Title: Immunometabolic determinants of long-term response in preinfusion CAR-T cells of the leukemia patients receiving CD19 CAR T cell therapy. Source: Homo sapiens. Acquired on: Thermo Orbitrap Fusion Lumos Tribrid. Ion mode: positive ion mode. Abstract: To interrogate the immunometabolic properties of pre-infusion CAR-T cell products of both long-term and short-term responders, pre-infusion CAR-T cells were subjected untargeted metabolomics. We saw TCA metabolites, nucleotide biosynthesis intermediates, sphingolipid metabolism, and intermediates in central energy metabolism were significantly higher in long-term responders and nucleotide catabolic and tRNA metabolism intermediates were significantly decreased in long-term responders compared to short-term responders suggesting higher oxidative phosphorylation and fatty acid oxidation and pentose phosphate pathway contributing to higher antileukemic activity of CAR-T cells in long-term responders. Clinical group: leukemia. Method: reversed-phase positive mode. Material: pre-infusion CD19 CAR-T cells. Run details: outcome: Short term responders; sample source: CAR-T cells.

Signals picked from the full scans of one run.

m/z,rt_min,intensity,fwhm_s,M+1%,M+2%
109.0647,1.15,3.2e5,177,-,-
137.0708,1.15,2.5e5,18,-,-
130.0498,1.16,1.1e6,6,-,-
113.0345,1.16,1.0e6,10,-,-
124.0393,1.16,8.4e5,13,-,-
214.0513,1.16,4.6e5,3,-,-
137.0960,1.16,3.6e5,33,-,-
199.0965,1.16,1.8e5,27,-,-
172.0603,1.16,1.7e5,45,-,-
505.1059,1.16,1.7e5,11,-,-
449.0771,1.17,4.9e5,4,-,-
611.0262,1.17,3.9e5,5,-,-
193.9300,1.17,2.0e5,10,-,-
172.9522,1.17,1.7e5,23,-,-
394.0839,1.17,1.7e5,8,-,-
139.0389,1.18,2.5e5,176,-,-
165.1637,1.18,2.5e5,30,-,-
167.0895,1.18,2.3e5,24,-,-
405.0092,1.18,1.8e5,11,-,-
137.1324,1.19,1.3e6,4,-,-
109.1011,1.19,7.6e5,16,-,-
125.0597,1.19,5.1e5,178,-,-
149.0598,1.19,2.9e5,170,-,-
144.0849,1.19,2.2e5,27,-,-
166.0498,1.19,1.7e5,25,-,-
213.1485,1.20,3.1e5,80,-,-
371.1368,1.20,1.8e5,36,-,-
487.9820,1.21,7.1e5,4,-,-
605.0233,1.21,5.2e5,3,-,-
325.1131,1.22,1.2e6,3,-,-
603.2041,1.22,8.8e5,3,-,-
145.0496,1.22,8.8e5,38,-,-
129.0657,1.22,8.3e5,3,-,-
343.1237,1.22,7.8e5,3,-,-
129.1022,1.22,7.6e5,78,-,-
495.0197,1.22,6.2e5,2,-,-
173.0920,1.22,6.1e5,180,-,-
479.0475,1.22,5.3e5,3,-,-
261.0370,1.22,4.7e5,3,-,-
425.0616,1.22,4.7e5,4,-,-
275.9928,1.22,4.6e5,4,-,-
393.0833,1.22,4.6e5,7,-,-
157.0608,1.22,4.1e5,25,-,-
433.0194,1.22,4.0e5,3,-,-
261.0880,1.22,3.6e5,6,-,-
198.0874,1.22,3.4e5,2,-,-
289.0919,1.22,3.3e5,3,-,-
178.2826,1.22,3.1e5,8,-,-
161.0920,1.22,2.9e5,22,-,-
122.0964,1.22,2.6e5,4,-,-
191.0389,1.22,2.4e5,3,-,-
431.0713,1.22,2.4e5,4,-,-
109.0284,1.22,2.2e5,6,-,-
157.1335,1.22,2.1e5,14,-,-
202.0888,1.22,2.1e5,17,-,-
180.0867,1.22,1.9e5,4,-,-
332.0955,1.22,1.9e5,8,-,-
243.1186,1.22,1.9e5,5,-,-
144.1019,1.22,1.8e5,7,-,-
116.9661,1.22,1.8e5,8,-,-
127.0865,1.23,1.3e6,5,10,-
113.0345,1.23,9.7e5,6,-,-
115.0865,1.23,8.0e5,6,-,-
139.1117,1.23,7.9e5,30,-,-
115.0501,1.23,6.3e5,26,-,-
129.0910,1.23,5.4e5,31,-,-
155.1067,1.23,5.2e5,155,-,-
151.1118,1.23,4.8e5,26,-,-
144.0656,1.23,4.3e5,36,-,-
143.0339,1.23,4.1e5,177,-,-
157.0859,1.23,4.1e5,31,-,-
171.1015,1.23,3.4e5,154,-,-
171.1127,1.23,3.1e5,20,-,-
211.1329,1.23,2.9e5,30,-,-
177.0399,1.23,2.4e5,127,-,-
138.0660,1.23,2.3e5,5,-,-
197.1172,1.23,2.0e5,18,-,-
175.1078,1.23,1.9e5,12,-,-
114.0661,1.23,1.8e5,122,-,-
189.0870,1.24,1.3e6,3,-,-
117.0546,1.24,2.7e5,99,-,-
200.0442,1.24,1.8e5,3,-,-
159.0836,1.24,1.8e5,40,-,-
231.0548,1.26,2.0e5,4,-,-
630.0706,1.27,1.1e6,4,20,-
142.9481,1.27,1.0e6,2,-,-
652.0524,1.27,7.2e5,3,25,-
608.0888,1.27,6.4e5,3,21,-
135.9453,1.27,4.2e5,9,-,-
174.0331,1.27,4.1e5,2,-,-
176.9721,1.27,2.2e5,4,-,-
310.1143,1.27,1.7e5,47,-,-
204.0866,1.27,1.7e5,15,-,-
128.0192,1.27,1.7e5,8,-,-
127.0866,1.28,1.2e6,5,-,-
130.0498,1.28,8.6e5,7,-,-
382.8656,1.28,2.5e5,8,-,-
137.1324,1.29,1.3e6,6,-,-
171.0651,1.29,2.0e5,13,-,-
163.0502,1.29,1.9e5,13,-,-
262.9070,1.31,3.9e5,10,-,-
259.2453,1.31,3.8e5,7,-,-
159.9691,1.31,3.7e5,9,-,-
164.0566,1.31,3.2e5,156,-,-
147.1129,1.31,2.5e5,73,-,-
172.9770,1.31,2.4e5,8,-,-
473.4417,1.31,2.0e5,11,-,-
560.0788,1.32,9.7e5,5,-,-
582.0611,1.32,4.2e5,5,-,-
157.0107,1.34,6.3e5,4,-,-
136.9531,1.34,1.8e5,23,-,-
178.9928,1.35,2.9e5,4,-,-
137.1324,1.36,1.1e6,6,-,-
426.9911,1.36,2.6e5,4,-,-
130.0498,1.37,8.0e5,5,-,-
224.0683,1.39,2.7e5,4,-,-
114.0549,1.40,7.6e5,6,-,-
112.0392,1.40,3.3e5,34,-,-
394.0836,1.41,1.8e5,8,-,-
488.9659,1.42,3.6e5,4,-,-
249.1082,1.42,3.2e5,4,-,-
466.9841,1.42,2.8e5,4,-,-
152.0567,1.43,9.9e5,3,-,-
125.0363,1.43,6.8e5,6,-,-
423.9604,1.43,2.0e5,5,-,-
138.0660,1.43,1.8e5,5,-,-
362.9995,1.43,1.8e5,5,-,-
693.0428,1.44,1.3e6,4,24,-
127.0865,1.44,1.2e6,3,-,-
113.0344,1.44,9.5e5,4,-,-
715.0249,1.44,3.1e5,4,-,-
378.9622,1.44,3.0e5,5,-,-
174.0761,1.44,2.2e5,34,-,-
460.9672,1.44,1.9e5,3,-,-
227.0663,1.44,1.9e5,3,-,-
137.1324,1.45,1.4e6,6,-,-
130.0498,1.45,9.8e5,3,-,-
178.2857,1.45,6.3e5,6,-,-
473.4410,1.45,2.2e5,17,-,-
277.1031,1.46,1.2e6,3,-,-
129.0658,1.46,7.2e5,12,-,-
450.1724,1.49,1.2e6,3,-,-
112.0505,1.49,7.1e5,4,-,-
266.0749,1.49,4.7e5,3,-,-
244.0929,1.49,4.0e5,4,-,-
201.0697,1.49,1.7e5,8,-,-
170.1003,1.50,9.7e5,3,-,-
213.0304,1.50,6.6e5,2,-,-
127.1334,1.50,6.0e5,2,-,-
226.0603,1.50,2.0e5,6,-,-
484.1169,1.53,9.7e5,4,-,-
162.0760,1.53,9.2e5,2,-,-
242.5620,1.53,6.7e5,3,-,-
125.0363,1.53,6.5e5,9,-,-
392.0344,1.53,6.3e5,4,-,-
118.9426,1.53,4.9e5,4,-,-
163.9402,1.53,2.6e5,6,-,-
102.9702,1.53,1.7e5,3,-,-
127.0865,1.54,1.3e6,3,-,-
717.1150,1.54,1.2e6,4,-,-
113.0344,1.54,1.1e6,5,-,-
130.0498,1.54,9.1e5,6,-,-
114.0549,1.54,9.0e5,9,-,-
350.0862,1.54,6.1e5,3,-,-
359.0286,1.54,5.3e5,174,-,-
202.0888,1.54,3.1e5,10,-,-
374.5260,1.54,2.4e5,3,-,-
499.9665,1.54,2.0e5,8,-,-
178.2835,1.55,6.9e5,3,-,-
174.1488,1.55,5.4e5,3,-,-
1058.1899,1.55,4.7e5,3,-,-
119.0352,1.55,4.7e5,2,-,-
1064.1765,1.55,4.4e5,3,-,-
346.0553,1.55,4.1e5,2,-,-
257.1932,1.55,3.8e5,181,-,-
749.0515,1.55,3.7e5,2,-,-
401.9895,1.55,3.6e5,3,-,-
380.0601,1.55,3.5e5,3,-,-
394.0759,1.55,3.4e5,3,-,-
178.0723,1.55,2.2e5,9,-,-
362.0501,1.55,2.1e5,3,-,-
404.0279,1.55,1.9e5,3,-,-
189.1234,1.55,1.8e5,9,-,-
157.0971,1.56,1.4e6,6,10,-
139.0501,1.56,1.1e6,7,-,-
207.0434,1.56,4.3e5,2,-,-
431.0861,1.56,1.7e5,35,-,-
150.0584,1.57,1.2e6,4,-,-
349.0543,1.57,9.4e5,2,-,-
102.1277,1.57,4.9e5,6,-,-
146.0270,1.57,3.0e5,2,-,-
396.0554,1.57,2.7e5,4,-,-
168.0655,1.57,2.7e5,17,-,-
130.0862,1.57,2.2e5,37,-,-
151.0417,1.57,1.7e5,33,-,-
386.0472,1.58,8.5e5,4,-,-
330.0731,1.58,8.0e5,4,-,-
123.1168,1.58,5.4e5,6,-,-
733.1104,1.58,4.4e5,3,-,-
727.1230,1.58,3.8e5,3,-,-
